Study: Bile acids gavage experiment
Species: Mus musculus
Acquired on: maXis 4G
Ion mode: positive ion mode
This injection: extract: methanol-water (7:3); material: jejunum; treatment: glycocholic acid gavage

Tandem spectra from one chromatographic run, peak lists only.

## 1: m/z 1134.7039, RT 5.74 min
(578.342 100)
(579.347 40)
(557.361 34)
(556.363 20)
(558.369 18)
(580.356 10)
(503.338 8)
(521.344 8)
(559.377 7)
(539.352 6)
(538.352 6)
(502.334 5)
(520.339 4)
(574.385 4)
(540.375 4)
(1134.717 3)

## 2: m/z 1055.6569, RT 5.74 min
(556.361 100)
(520.338 48)
(538.354 47)
(557.364 44)
(502.330 43)
(578.346 19)
(539.352 19)
(521.347 18)
(503.328 16)
(558.366 8)
(464.279 7)
(465.287 6)
(166.085 6)
(522.353 5)
(337.250 5)
(579.357 4)
(504.307 4)
(523.341 4)
(496.344 4)
(556.285 4)
(540.325 4)
(442.229 4)

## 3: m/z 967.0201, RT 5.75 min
(578.344 100)
(556.363 60)
(557.359 46)
(332.158 25)
(579.348 23)
(403.182 22)
(464.278 19)
(314.140 15)
(242.146 14)
(645.320 13)
(573.266 12)
(617.339 12)
(538.347 12)
(428.311 11)
(161.099 10)
(502.331 10)
(758.396 9)
(500.292 9)
(404.194 9)
(760.413 9)
(619.322 8)
(485.268 8)

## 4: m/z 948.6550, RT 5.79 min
(502.331 100)
(520.337 81)
(556.361 57)
(538.349 46)
(557.365 27)
(503.330 27)
(521.345 26)
(539.358 23)
(166.090 18)
(337.252 13)
(338.257 8)
(522.345 7)
(504.322 7)
(632.357 7)
(558.377 7)
(631.366 6)
(561.298 6)
(319.238 6)
(339.246 6)
(464.274 6)
(540.359 5)
(556.238 5)

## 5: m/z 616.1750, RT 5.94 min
(616.177 100)
(557.163 52)
(558.162 13)
(555.175 8)
(536.253 6)
(614.176 6)
(464.282 6)
(139.115 5)
(110.076 5)
(126.025 5)
(313.124 5)
(193.072 4)
(367.335 4)
(189.090 4)
(147.997 4)
(93.072 4)
(537.260 4)
(133.098 4)
(151.080 4)
(183.117 4)
(283.141 4)
(315.176 4)

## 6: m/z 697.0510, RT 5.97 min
(353.266 100)
(261.221 91)
(243.209 44)
(262.223 31)
(354.272 29)
(488.258 27)
(163.064 21)
(335.257 20)
(244.215 16)
(177.167 13)
(336.263 12)
(242.149 11)
(559.288 11)
(355.238 10)
(143.084 10)
(123.120 8)
(163.152 7)
(161.133 7)
(672.385 7)
(86.102 6)
(647.332 6)
(233.223 6)

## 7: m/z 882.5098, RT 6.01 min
(468.306 100)
(469.310 32)
(490.288 25)
(184.074 22)
(104.111 17)
(491.292 7)
(470.307 6)
(450.297 5)
(431.213 3)

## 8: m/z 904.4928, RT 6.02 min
(490.287 100)
(104.111 39)
(491.295 23)
(431.213 15)
(492.299 11)
(437.193 9)
(468.318 8)
(432.225 7)
(184.075 5)
(464.271 4)
(433.255 3)
(493.305 3)

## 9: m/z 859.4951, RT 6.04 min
(437.191 100)
(438.200 24)
(468.303 14)
(439.203 6)
(469.314 5)
(490.289 5)
(104.110 4)
(542.315 3)
(199.183 3)
(105.113 3)

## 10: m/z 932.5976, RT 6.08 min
(540.303 100)
(541.308 26)
(104.111 11)
(481.232 11)
(542.316 8)
(518.322 8)
(184.075 4)

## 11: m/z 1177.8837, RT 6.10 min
(357.277 100)
(375.287 38)
(358.280 25)
(785.590 20)
(786.593 10)
(376.291 9)
(393.298 6)
(749.569 4)

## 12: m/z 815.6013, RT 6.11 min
(369.277 100)
(387.287 71)
(370.280 28)
(388.292 18)
(357.278 10)
(337.252 9)
(405.297 5)
(371.283 4)
(319.243 3)

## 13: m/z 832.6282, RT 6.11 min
(387.287 100)
(369.276 68)
(440.335 31)
(388.290 24)
(405.298 18)
(370.281 16)
(441.341 8)
(337.251 5)
(437.188 5)
(423.311 5)
(445.292 5)
(406.300 4)
(389.295 4)

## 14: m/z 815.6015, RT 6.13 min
(369.276 100)
(387.288 60)
(388.286 22)
(370.281 18)
(337.250 10)
(357.279 10)
(371.280 7)
(367.254 6)
(393.258 6)
(319.241 5)
(184.074 5)
(373.272 5)
(389.264 4)
(358.280 4)
(407.280 3)
(355.257 3)
(201.160 3)
(368.280 3)
(185.078 3)

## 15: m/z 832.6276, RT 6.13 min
(387.287 100)
(369.278 67)
(405.299 30)
(440.335 29)
(299.257 28)
(370.281 27)
(388.288 21)
(440.274 13)
(437.187 12)
(441.339 10)
(445.298 8)
(423.318 7)
(406.301 7)
(389.291 7)
(422.259 6)
(411.264 5)
(516.314 5)
(438.190 4)
(369.227 4)
(300.259 4)
(410.263 4)
(413.262 4)

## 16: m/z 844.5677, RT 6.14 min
(452.276 100)
(311.257 61)
(453.274 25)
(434.264 18)
(312.262 14)
(387.286 12)
(391.217 9)
(280.262 8)
(454.281 7)
(369.275 6)
(357.277 6)
(370.280 5)
(435.275 5)
(104.113 4)
(216.068 4)
(452.230 4)
(435.321 3)
(584.258 3)

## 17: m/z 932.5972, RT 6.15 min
(540.303 100)
(542.321 44)
(541.307 29)
(494.322 20)
(104.110 17)
(543.325 9)
(184.075 7)
(481.229 5)
(516.295 5)
(518.327 5)
(482.238 4)
(441.331 4)
(495.322 4)
(357.275 3)
(367.333 3)

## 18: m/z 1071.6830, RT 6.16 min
(355.282 100)
(263.235 83)
(337.271 47)
(245.226 28)
(356.286 21)
(499.324 17)
(264.239 16)
(163.062 10)
(338.277 9)
(357.281 7)
(246.229 7)
(286.273 5)
(661.378 5)
(500.324 4)
(281.245 3)
(165.163 3)
(265.246 3)
(517.330 3)
(325.110 3)

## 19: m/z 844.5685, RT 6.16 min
(452.278 100)
(311.256 86)
(434.265 31)
(453.275 21)
(280.261 11)
(369.281 9)
(387.291 9)
(312.255 8)
(391.230 7)
(198.049 6)
(454.328 6)
(435.269 6)
(357.273 6)
(516.316 5)
(216.064 5)
(454.300 5)
(388.308 4)
(454.272 4)
(285.242 4)
(222.238 4)
(370.280 3)
(104.116 3)

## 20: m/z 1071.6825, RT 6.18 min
(355.283 100)
(263.236 80)
(337.272 40)
(356.286 23)
(245.226 22)
(264.240 17)
(286.273 14)
(499.326 13)
(357.278 12)
(338.276 8)
(163.062 7)
(661.378 6)
(268.262 5)
(517.336 5)
(246.230 4)
(265.247 4)
(179.179 3)
(165.165 3)

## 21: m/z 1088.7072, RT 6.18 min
(355.282 100)
(263.236 42)
(356.285 22)
(337.271 22)
(701.371 16)
(245.227 8)
(499.323 7)
(163.062 7)
(517.335 6)
(264.239 6)
(338.278 5)
(696.411 5)
(325.113 4)
(494.319 3)

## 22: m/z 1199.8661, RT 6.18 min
(807.571 100)
(415.279 94)
(808.575 51)
(416.282 24)
(433.290 17)
(809.580 14)
(410.325 7)
(786.593 7)
(411.328 4)
(357.276 4)
(434.294 4)
(785.594 4)
(417.286 3)

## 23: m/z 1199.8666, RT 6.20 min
(415.280 100)
(807.574 97)
(808.576 54)
(416.283 24)
(433.291 17)
(809.580 13)
(410.322 6)
(786.593 4)
(434.293 4)
(417.286 4)
(411.328 4)
(494.321 3)

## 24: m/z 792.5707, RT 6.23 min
(133.064 100)
(400.279 25)
(268.228 25)
(337.271 12)
(516.308 11)
(370.297 10)
(211.207 9)
(358.276 8)
(190.087 8)
(359.283 8)
(383.253 7)
(401.281 7)
(338.271 5)
(360.282 5)
(173.055 4)
(449.256 4)
(134.067 4)
(357.275 4)
(184.074 4)
(88.027 3)
(241.233 3)
(402.260 3)

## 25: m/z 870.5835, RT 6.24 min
(337.272 100)
(478.289 27)
(338.275 23)
(479.294 6)

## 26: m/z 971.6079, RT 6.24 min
(494.324 100)
(495.325 31)
(104.112 14)
(184.075 13)
(496.330 7)
(337.268 4)

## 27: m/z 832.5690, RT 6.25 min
(440.273 100)
(299.257 57)
(385.309 54)
(443.308 49)
(367.296 44)
(386.311 32)
(387.287 24)
(422.262 24)
(403.318 23)
(441.272 21)
(300.260 21)
(438.352 18)
(444.312 16)
(439.358 11)
(437.191 10)
(349.288 10)
(421.331 10)
(369.273 9)
(388.284 7)
(437.261 6)
(404.322 6)
(405.300 6)

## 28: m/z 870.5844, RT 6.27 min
(337.271 100)
(482.321 52)
(478.290 23)
(338.271 16)
(184.075 10)
(483.325 8)
(479.293 8)
(104.110 5)
(306.275 5)

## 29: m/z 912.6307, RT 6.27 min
(520.336 100)
(184.074 85)
(521.339 28)
(185.077 5)
(522.345 4)

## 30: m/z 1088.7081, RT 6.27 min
(355.282 100)
(263.237 43)
(337.271 22)
(356.286 20)
(701.371 17)
(520.337 14)
(163.061 13)
(245.230 9)
(517.339 9)
(325.108 7)
(264.242 7)
(696.422 6)
(542.323 6)
(184.075 6)
(411.336 6)
(409.340 5)
(338.280 5)
(482.323 4)
(355.232 4)
(521.343 3)
(499.331 3)

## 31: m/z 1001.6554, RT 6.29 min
(520.338 100)
(482.322 76)
(184.075 70)
(1001.657 30)
(521.340 28)
(483.326 18)
(104.111 7)
(522.345 5)
(484.329 5)
(185.078 4)
(542.322 4)

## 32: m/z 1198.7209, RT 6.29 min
(520.337 100)
(521.340 28)
(184.074 27)
(522.342 5)

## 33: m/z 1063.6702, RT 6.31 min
(184.074 100)
(544.337 79)
(520.338 75)
(1063.671 34)
(545.340 24)
(521.342 22)
(542.321 8)
(478.290 7)
(566.317 6)
(185.078 6)
(494.320 4)
(546.342 4)
(522.344 4)
(568.338 3)
(584.369 3)

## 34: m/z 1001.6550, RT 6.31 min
(520.338 100)
(184.075 79)
(521.341 43)
(482.321 10)
(522.342 10)
(185.078 7)
(385.271 5)
(478.291 4)
(1001.654 4)
(526.289 3)

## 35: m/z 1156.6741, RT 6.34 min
(478.291 100)
(479.295 30)
(337.272 15)
(460.282 13)
(542.314 5)
(544.337 5)
(520.338 4)
(480.298 4)
(338.272 3)

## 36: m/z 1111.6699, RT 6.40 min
(544.339 100)
(568.337 86)
(1111.667 40)
(545.340 33)
(542.318 29)
(569.338 29)
(520.336 26)
(104.111 25)
(590.317 22)
(184.074 15)
(566.318 10)
(1109.651 10)
(543.321 10)
(591.318 10)
(521.342 8)
(570.345 7)
(546.343 5)
(567.327 5)
(526.328 4)
(531.238 4)
(671.433 3)
(558.363 3)

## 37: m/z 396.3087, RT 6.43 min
(85.034 100)
(396.307 50)
(144.105 44)
(95.091 24)
(96.095 15)
(93.074 12)
(217.180 12)
(129.082 10)
(137.093 10)
(133.104 9)
(147.118 9)
(235.215 8)
(109.108 8)
(105.075 8)
(242.203 7)
(91.060 7)
(86.039 7)
(201.172 6)
(340.274 6)
(135.128 6)
(157.060 6)
(255.210 6)

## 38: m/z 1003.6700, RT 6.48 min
(496.337 100)
(184.074 79)
(518.319 44)
(508.336 43)
(497.339 32)
(506.358 24)
(1003.671 19)
(519.324 13)
(509.340 13)
(991.671 10)
(104.110 8)
(507.362 7)
(459.243 5)
(498.345 5)
(1001.693 5)
(992.666 5)
(185.077 4)
(510.352 3)

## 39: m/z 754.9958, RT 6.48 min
(184.074 100)
(518.320 96)
(496.336 94)
(519.322 27)
(497.339 26)
(459.248 13)
(498.344 7)
(520.328 5)
(185.078 5)

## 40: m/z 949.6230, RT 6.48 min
(184.074 100)
(496.335 90)
(497.339 27)
(185.078 6)
(498.344 4)
(518.321 3)

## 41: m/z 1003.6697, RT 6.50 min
(496.338 100)
(184.074 94)
(508.338 43)
(518.322 33)
(497.345 28)
(506.358 24)
(1003.674 22)
(520.338 14)
(544.339 12)
(519.320 10)
(509.342 9)
(104.111 9)
(546.357 8)
(507.364 7)
(542.317 7)
(521.348 6)
(1001.696 5)
(498.342 5)
(459.247 4)
(991.677 4)
(185.078 3)
(992.680 3)

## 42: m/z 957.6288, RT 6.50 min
(496.338 100)
(184.074 84)
(497.341 23)
(185.077 6)
(518.321 5)
(498.341 3)

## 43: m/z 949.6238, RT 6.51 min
(496.338 100)
(184.074 80)
(497.341 29)
(498.343 4)
(185.078 3)

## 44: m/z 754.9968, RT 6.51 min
(184.075 100)
(518.320 69)
(496.336 58)
(519.325 17)
(497.334 15)
(454.292 12)
(520.333 10)
(455.289 10)
(146.983 9)
(460.256 6)
(282.277 6)
(518.251 5)
(185.077 5)
(542.303 4)
(186.073 4)
(313.273 4)
(178.102 3)
(249.173 3)
(459.239 3)
(348.929 3)

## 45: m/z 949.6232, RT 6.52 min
(496.337 100)
(184.074 62)
(497.340 25)
(498.342 5)
(185.076 3)

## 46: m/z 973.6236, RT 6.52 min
(520.336 100)
(518.320 43)
(521.341 28)
(184.075 26)
(496.337 14)
(519.323 14)
(104.111 7)
(459.246 5)
(522.340 4)
(454.290 3)

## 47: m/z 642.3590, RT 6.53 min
(339.287 100)
(188.093 58)
(558.315 40)
(340.293 34)
(220.040 20)
(206.103 20)
(152.073 19)
(151.080 17)
(540.301 14)
(122.064 10)
(134.062 10)
(606.334 9)
(170.081 8)
(276.061 8)
(294.073 7)
(217.086 7)
(341.293 6)
(184.076 6)
(92.055 6)
(431.361 5)
(175.069 5)
(559.331 4)

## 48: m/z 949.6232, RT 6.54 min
(496.338 100)
(184.074 43)
(497.341 25)
(498.343 4)

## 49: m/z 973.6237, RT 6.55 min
(520.338 100)
(518.319 74)
(521.341 29)
(519.322 23)
(496.337 21)
(184.075 17)
(104.112 9)
(459.249 8)
(522.344 7)
(454.289 6)
(497.339 6)

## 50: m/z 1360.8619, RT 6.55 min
(454.290 100)
(455.294 24)
(907.578 16)
(908.584 10)
(436.280 4)
(313.271 3)
(456.293 3)

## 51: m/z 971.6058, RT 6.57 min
(518.317 100)
(519.321 28)
(496.336 27)
(520.333 25)
(104.111 10)
(497.339 7)
(459.243 5)
(184.072 4)
(521.334 4)

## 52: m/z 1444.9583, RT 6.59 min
(991.668 100)
(992.671 54)
(993.679 16)

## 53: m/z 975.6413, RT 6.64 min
(496.337 100)
(497.340 27)
(184.073 12)
(518.321 7)
(522.358 6)
(498.344 6)
(104.111 5)
(478.328 3)

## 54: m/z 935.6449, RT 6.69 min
(496.336 100)
(497.342 28)
(480.307 13)
(454.291 12)
(184.072 11)
(104.110 6)
(313.271 5)
(339.285 5)
(498.343 5)
(481.306 4)

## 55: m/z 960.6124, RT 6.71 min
(480.305 100)
(522.353 55)
(339.287 33)
(481.309 29)
(462.296 20)
(523.356 17)
(340.291 8)
(184.075 8)
(463.300 5)
(482.312 5)
(482.358 5)
(419.251 4)

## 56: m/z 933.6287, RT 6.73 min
(496.338 100)
(497.341 27)
(184.075 12)
(522.352 8)
(104.111 6)
(498.344 4)

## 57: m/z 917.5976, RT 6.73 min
(480.306 100)
(438.297 50)
(339.291 35)
(481.309 22)
(482.359 18)
(439.298 17)
(340.288 14)
(462.292 14)
(522.363 13)
(463.299 6)
(419.257 5)
(483.351 5)
(266.281 5)
(216.064 4)
(104.111 4)
(308.298 4)
(420.273 3)
(284.292 3)
(544.332 3)
(496.352 3)
(422.331 3)
(546.347 3)

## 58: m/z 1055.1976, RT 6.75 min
(544.336 100)
(522.353 99)
(1043.705 36)
(545.338 33)
(523.360 29)
(1044.710 21)
(480.309 8)
(104.111 7)
(1045.736 6)
(546.343 5)
(524.357 4)
(518.312 4)
(1040.684 3)
(1039.684 3)

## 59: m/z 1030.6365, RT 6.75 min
(522.353 100)
(523.356 28)
(544.337 15)
(184.075 8)
(104.111 6)
(510.355 5)
(524.361 4)
(545.336 4)
(518.320 3)
(504.346 3)

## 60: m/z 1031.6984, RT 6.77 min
(522.354 100)
(523.356 28)
(518.320 25)
(510.352 24)
(184.075 20)
(544.338 9)
(511.356 9)
(1031.703 9)
(104.112 8)
(263.237 8)
(524.359 6)
(519.320 6)
(355.282 3)
(337.273 3)
(545.341 3)
(245.225 3)
